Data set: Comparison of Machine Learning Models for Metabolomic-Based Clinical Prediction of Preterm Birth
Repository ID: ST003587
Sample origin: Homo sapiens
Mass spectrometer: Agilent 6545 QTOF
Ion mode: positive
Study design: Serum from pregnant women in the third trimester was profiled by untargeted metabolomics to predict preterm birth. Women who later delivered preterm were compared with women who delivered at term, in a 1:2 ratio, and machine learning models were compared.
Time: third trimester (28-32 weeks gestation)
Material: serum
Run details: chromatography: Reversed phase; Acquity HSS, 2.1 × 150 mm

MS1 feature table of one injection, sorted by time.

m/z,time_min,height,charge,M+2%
439.228,8.48,1.8e3,1,-
505.276,8.48,1.2e3,1,-
432.268,8.49,7.6e2,-,-
272.294,8.49,6.9e2,-,-
456.351,8.51,6.7e2,-,-
158.962,8.51,3.9e3,-,-
319.150,8.51,1.7e3,1,-
337.161,8.51,1.1e3,-,-
160.956,8.51,6.5e2,-,-
171.138,8.52,1.0e3,-,-
659.406,8.52,6.5e2,-,-
153.127,8.53,9.5e2,-,-
193.120,8.53,6.4e2,-,-
339.176,8.53,3.5e3,1,-
295.188,8.53,9.1e2,-,-
425.183,8.53,6.2e2,-,-
209.153,8.54,3.9e3,1,-
335.218,8.54,8.3e2,-,-
317.171,8.54,7.5e2,-,-
331.150,8.55,2.6e3,1,-
213.096,8.55,2.3e3,2,-
231.135,8.55,1.8e3,1,-
121.088,8.55,1.5e3,-,-
233.609,8.55,1.3e3,-,-
332.315,8.55,3.8e3,1,-
122.096,8.55,1.8e3,-,-
297.176,8.56,1.1e3,-,-
306.204,8.56,9.9e2,-,-
491.298,8.56,9.4e2,-,-
445.197,8.56,7.8e2,-,-
269.208,8.56,7.2e2,-,-
305.207,8.56,6.8e2,-,-
303.156,8.57,1.5e3,-,-
615.380,8.57,9.2e2,-,-
186.956,8.58,1.0e3,-,-
513.312,8.58,6.7e2,2,-
186.185,8.59,1.8e3,-,-
321.166,8.60,2.1e3,-,-
453.166,8.60,6.5e2,-,-
615.881,8.60,6.4e2,-,-
563.338,8.60,6.0e2,-,-
415.210,8.61,1.2e3,1,-
249.145,8.61,8.0e2,-,-
323.145,8.62,1.8e3,1,-
469.286,8.62,1.3e3,2,-
593.868,8.62,6.2e2,-,-
207.135,8.62,1.2e3,-,-
308.125,8.63,1.6e3,1,-
286.143,8.63,9.5e2,-,-
355.147,8.63,8.0e2,-,-
195.583,8.63,1.4e3,2,-
473.144,8.63,9.1e2,-,-
451.162,8.63,7.3e2,-,-
315.156,8.64,1.2e3,-,-
379.207,8.64,9.3e2,-,-
571.354,8.64,1.1e3,-,-
305.171,8.64,7.7e2,-,-
252.122,8.65,1.2e3,-,-
317.135,8.66,1.2e3,-,-
329.004,8.66,8.3e2,-,-
273.145,8.66,5.0e3,1,-
332.315,8.66,3.1e3,1,-
251.163,8.66,2.7e3,1,-
350.986,8.66,2.7e3,-,-
289.176,8.66,2.1e3,1,-
261.145,8.66,1.0e3,-,-
571.855,8.66,6.9e2,-,-
165.572,8.66,6.9e2,-,-
348.988,8.67,2.9e3,-,-
327.007,8.67,9.0e2,-,-
523.301,8.67,7.7e2,-,-
373.254,8.67,4.4e3,-,-
407.202,8.67,2.6e3,1,-
447.273,8.67,1.6e3,2,-
239.125,8.67,1.3e3,-,-
135.080,8.67,9.2e2,-,-
98.984,8.67,7.9e2,-,-
519.312,8.67,7.6e2,-,-
352.983,8.67,7.6e2,-,-
269.171,8.68,1.7e3,-,-
417.223,8.68,1.1e3,-,-
212.200,8.68,7.9e2,-,-
549.843,8.68,6.5e2,-,-
374.258,8.69,7.4e2,-,-
425.762,8.69,9.9e2,2,-
345.202,8.71,2.3e3,1,-
147.030,8.71,8.1e2,-,-
334.257,8.71,7.7e2,-,-
258.279,8.71,6.8e2,-,-
184.591,8.71,1.4e3,-,-
257.174,8.71,1.3e3,-,-
271.189,8.71,1.2e3,-,-
164.077,8.71,1.1e3,-,-
517.275,8.71,9.6e2,-,-
316.187,8.72,2.7e3,1,-
403.247,8.72,2.4e3,1,-
425.260,8.72,2.0e3,-,-
361.257,8.72,3.5e3,1,-
200.106,8.72,1.4e3,2,-
277.140,8.72,1.0e3,-,-
343.246,8.73,3.5e3,1,-
304.299,8.73,4.5e3,1,-
527.328,8.73,9.2e2,-,-
341.170,8.73,7.4e2,-,-
265.140,8.74,1.2e3,-,-
330.298,8.74,8.8e2,-,-
363.176,8.74,3.2e3,1,-
783.505,8.74,7.1e2,-,-
324.216,8.74,7.0e2,-,-
293.135,8.75,8.7e2,-,-
475.286,8.75,8.2e2,-,-
195.583,8.76,1.6e3,2,-
235.166,8.77,1.5e3,-,-
279.155,8.77,1.1e3,-,-
403.748,8.77,1.0e3,2,-
379.171,8.77,9.4e2,-,-
188.070,8.78,6.3e2,-,-
381.234,8.78,2.1e3,2,-
739.479,8.78,1.4e3,1,-
237.145,8.78,8.7e2,-,-
128.951,8.79,1.4e3,-,-
329.229,8.79,5.0e3,1,-
468.306,8.80,1.4e3,1,-
224.603,8.80,1.3e3,-,-
313.164,8.80,1.0e3,-,-
414.283,8.80,7.3e2,-,-
369.225,8.81,2.7e3,1,-
386.252,8.81,1.3e3,1,-
351.214,8.81,1.3e3,1,-
407.181,8.81,1.0e3,1,-
759.427,8.81,1.0e3,1,-
505.315,8.81,9.7e2,2,-
295.152,8.81,7.5e2,-,-
490.289,8.82,6.9e2,-,-
167.078,8.82,7.8e2,-,-
195.137,8.82,6.1e2,-,-
695.453,8.83,3.4e3,1,-
163.585,8.83,1.8e3,-,-
431.260,8.83,1.1e3,-,-
483.302,8.83,6.8e2,-,-
269.171,8.83,6.5e2,-,-
283.129,8.84,2.4e3,1,-
453.244,8.84,1.7e3,1,-
331.141,8.84,7.4e2,-,-
412.319,8.84,2.3e3,1,-
233.587,8.85,3.2e3,2,-
432.250,8.85,2.0e3,1,-
160.562,8.85,1.8e3,2,-
823.376,8.85,1.3e3,1,-
425.147,8.85,6.3e2,-,-
795.359,8.86,2.7e3,1,-
339.213,8.86,2.1e3,1,-
404.218,8.86,1.1e3,1,-
335.145,8.86,6.8e2,-,-
471.143,8.86,6.2e2,-,-
254.100,8.87,2.2e3,2,-
172.169,8.87,1.6e3,-,-
234.148,8.87,7.5e2,-,-
181.075,8.87,1.1e3,-,-
666.414,8.88,6.1e2,2,-
564.346,8.90,9.8e2,2,-
586.359,8.90,6.3e2,-,-
449.213,8.92,1.5e3,1,-
542.332,8.92,1.3e3,2,-
157.083,8.92,7.9e2,-,-
101.950,8.92,1.4e3,-,-
644.401,8.92,6.3e2,2,-
325.161,8.93,4.7e3,1,-
335.181,8.93,2.2e3,1,-
319.187,8.93,1.9e3,1,-
296.161,8.93,9.7e2,-,-
251.198,8.93,9.7e2,-,-
140.068,8.93,7.6e2,-,-
359.218,8.93,2.0e3,1,-
267.156,8.93,8.3e2,-,-
347.182,8.93,7.0e2,-,-
285.106,8.94,4.9e3,1,-
327.192,8.94,1.2e3,-,-
317.171,8.94,9.9e2,-,-
501.176,8.94,9.4e2,-,-
483.254,8.94,6.2e2,-,-
125.986,8.94,2.7e3,-,-
345.202,8.94,1.6e3,-,-
289.137,8.94,1.4e3,-,-
569.327,8.94,1.3e3,1,-
243.090,8.94,7.9e2,-,-
602.445,8.94,7.7e2,-,-
257.113,8.94,6.9e2,-,-
477.161,8.94,6.8e2,-,-
353.093,8.94,6.6e2,-,-
226.951,8.95,3.7e3,-,-
238.111,8.95,2.1e3,-,-
297.109,8.95,1.8e3,-,-
197.084,8.95,1.8e3,-,-
84.959,8.95,1.5e3,-,-
285.146,8.95,1.4e3,-,-
244.128,8.95,1.3e3,-,-
203.102,8.95,1.1e3,-,-
380.254,8.95,1.0e3,1,-
284.116,8.95,8.3e2,-,-
243.941,8.95,7.5e2,-,-
288.921,8.95,6.9e2,-,-
353.192,8.95,6.7e2,-,-
351.176,8.95,6.4e2,-,-
353.132,8.95,3.1e3,1,-
299.080,8.95,2.2e3,-,-
90.976,8.95,2.1e3,-,-
271.086,8.95,2.0e3,-,-
107.966,8.95,1.2e3,-,-
341.156,8.95,1.1e3,-,-
365.191,8.95,8.5e2,-,-
396.240,8.95,8.2e2,-,-
220.934,8.95,7.6e2,-,-
421.118,8.95,7.6e2,-,-
273.143,8.95,6.1e2,-,-
278.208,8.97,1.8e3,1,-
357.202,8.97,1.4e3,-,-
447.195,8.97,1.2e3,-,-
341.132,8.97,9.4e2,-,-
497.270,8.97,4.1e3,1,-
235.166,8.97,1.9e3,-,-
135.116,8.97,6.1e2,-,-
420.257,8.97,6.1e2,-,-
297.145,8.98,3.8e3,1,-
319.150,8.98,1.4e3,-,-
209.189,8.98,4.0e3,1,-
191.179,8.98,1.8e3,1,-
249.182,8.98,8.0e2,-,-
518.324,8.98,7.3e2,-,-
505.179,8.99,6.3e2,-,-
622.387,8.99,7.6e2,-,-
274.179,8.99,6.8e2,-,-
119.086,9.00,2.6e3,-,-
520.320,9.00,1.7e3,1,-
281.137,9.00,1.0e3,-,-
261.145,9.00,6.3e2,-,-
846.440,9.00,1.0e3,1,-
135.080,9.00,8.8e2,-,-
600.375,9.00,7.6e2,2,-
495.829,9.00,7.3e2,-,-
234.148,9.01,2.1e3,-,-
227.082,9.01,2.1e3,2,-
247.596,9.01,9.0e2,2,-
458.252,9.01,6.6e2,-,-
490.289,9.01,4.0e3,1,-
285.203,9.01,9.8e2,-,-
253.631,9.02,2.6e3,2,-
564.378,9.02,2.0e3,-,-
363.176,9.02,9.0e2,-,-
520.822,9.02,8.6e2,2,-
558.419,9.02,8.6e2,1,-
295.189,9.03,1.1e3,-,-
187.586,9.03,6.2e2,-,-
498.809,9.04,1.2e3,2,-
393.221,9.04,2.6e3,-,-
186.185,9.04,2.3e3,1,-
569.327,9.04,1.7e3,1,-
310.234,9.04,6.3e2,-,-
369.225,9.05,4.3e3,1,-
224.603,9.05,1.3e3,2,-
473.816,9.05,8.9e2,2,-
498.307,9.05,2.4e3,1,-
476.796,9.05,1.6e3,-,-
379.171,9.05,7.3e2,-,-
204.090,9.05,6.1e2,-,-
578.361,9.06,6.6e2,-,-
176.143,9.07,4.0e3,1,-
239.161,9.08,1.6e3,-,-
224.142,9.08,1.5e3,1,-
321.166,9.08,6.0e2,-,-
247.166,9.08,1.7e3,-,-
359.218,9.08,1.3e3,1,-
452.305,9.08,6.1e2,-,-
476.294,9.09,3.6e3,1,-
122.096,9.09,1.6e3,-,-
121.088,9.09,1.3e3,-,-
198.185,9.10,8.2e2,-,-
443.290,9.10,6.4e2,-,-
454.281,9.10,4.7e3,-,-
451.803,9.10,1.0e3,-,-
514.393,9.10,9.4e2,-,-
274.179,9.13,2.4e3,1,-
520.351,9.13,2.2e3,-,-
373.197,9.13,7.4e2,-,-
219.136,9.13,6.6e2,-,-
454.783,9.13,2.0e3,2,-
238.170,9.13,1.4e3,-,-
307.223,9.13,1.2e3,-,-
335.218,9.13,6.5e2,-,-
333.166,9.13,6.2e2,-,-
556.348,9.13,6.1e2,2,-
197.593,9.14,7.4e2,-,-
276.195,9.14,8.0e2,-,-
432.268,9.15,4.9e3,2,-
323.146,9.15,3.7e3,1,-
429.790,9.15,1.1e3,2,-
279.192,9.15,9.2e2,-,-
637.393,9.15,8.1e2,2,-
494.322,9.15,1.6e3,1,-
473.144,9.15,1.4e3,-,-
451.162,9.15,9.8e2,1,-
278.639,9.16,1.2e3,2,-
518.322,9.16,4.8e3,-,-
303.192,9.16,1.2e3,-,-
411.197,9.16,1.1e3,-,-
540.304,9.17,1.4e3,1,-
335.160,9.17,2.8e3,1,11
423.234,9.17,1.4e3,1,-
841.547,9.18,9.0e2,-,-
425.213,9.19,1.2e3,-,-
615.380,9.19,1.3e3,2,-
470.366,9.19,7.9e2,-,-
327.212,9.19,6.2e2,-,-
259.166,9.20,6.4e2,-,-
542.323,9.21,4.5e3,1,-
540.246,9.21,1.6e3,1,-
512.215,9.21,1.4e3,1,-
564.304,9.21,1.4e3,1,-
290.638,9.21,1.2e3,2,-
495.189,9.21,2.8e3,1,-
797.521,9.21,1.8e3,1,-
365.170,9.22,1.2e3,1,22
332.278,9.22,1.1e3,-,-
324.141,9.22,1.1e3,-,-
445.277,9.22,2.0e3,1,-
242.116,9.22,1.8e3,2,-
235.166,9.22,1.8e3,-,-
427.267,9.22,7.6e2,-,-
135.116,9.22,7.2e2,-,-
931.374,9.22,6.2e2,-,-
410.757,9.23,2.2e3,2,-
191.179,9.23,1.3e3,-,-
483.225,9.23,7.0e2,-,-
293.207,9.24,3.6e3,1,-
319.187,9.24,1.5e3,1,-
407.777,9.24,1.0e3,-,-
249.145,9.24,7.4e2,-,-
289.236,9.25,7.6e2,-,-
397.254,9.26,2.3e3,1,28
388.242,9.27,4.5e3,-,-
593.367,9.27,2.2e3,2,-
511.286,9.27,1.3e3,1,-
145.122,9.27,7.3e2,-,-
753.495,9.28,3.6e3,1,-
439.229,9.28,3.2e3,1,10
186.185,9.28,2.8e3,1,-
571.354,9.29,2.5e3,2,-
227.200,9.29,1.9e3,-,-
388.744,9.29,1.8e3,-,-
568.876,9.29,7.2e2,-,-
402.356,9.30,1.4e3,1,-
310.200,9.30,1.2e3,-,-
381.259,9.31,4.1e3,1,-
305.208,9.31,1.1e3,-,-
351.155,9.31,8.7e2,-,-
111.116,9.31,7.6e2,-,-
239.161,9.31,6.3e2,-,-
148.580,9.31,6.2e2,-,-
325.197,9.31,5.0e3,-,-
295.189,9.31,2.0e3,1,-
358.258,9.31,1.8e3,1,-
279.098,9.31,1.8e3,1,-
199.169,9.31,9.1e2,-,-
330.225,9.31,8.7e2,-,-
313.200,9.32,8.0e2,-,-
549.341,9.34,3.7e3,2,-
423.197,9.34,8.7e2,-,-
279.155,9.34,6.6e2,-,-
516.304,9.35,4.5e3,1,-
266.638,9.35,2.8e3,2,-
704.513,9.35,7.3e2,-,-
366.228,9.36,1.4e3,-,-
546.863,9.36,9.8e2,2,-
516.335,9.36,8.5e2,1,-
525.352,9.36,7.7e2,-,-
710.471,9.37,2.1e3,1,-
524.850,9.37,1.2e3,-,-
261.182,9.37,6.8e2,-,-
326.195,9.38,2.5e3,-,-
365.171,9.38,1.0e3,-,-
481.291,9.38,6.7e2,3,-
354.226,9.38,2.7e3,1,-
745.353,9.39,8.3e2,1,-
353.228,9.39,6.9e2,-,-
336.164,9.39,6.6e2,-,-
415.210,9.40,2.4e3,1,-
236.640,9.40,1.2e3,-,-
511.286,9.40,1.2e3,-,-
460.268,9.40,9.6e2,-,-
453.166,9.40,8.2e2,-,-
329.207,9.41,2.0e3,1,-
660.487,9.42,9.0e2,1,-
349.197,9.43,2.8e3,1,-
439.228,9.43,1.5e3,-,-
186.185,9.43,9.1e2,-,-
502.837,9.44,1.5e3,1,-
291.155,9.44,1.4e3,-,-
332.330,9.45,4.1e3,1,-
466.615,9.45,8.6e2,3,-
298.200,9.45,8.1e2,-,-
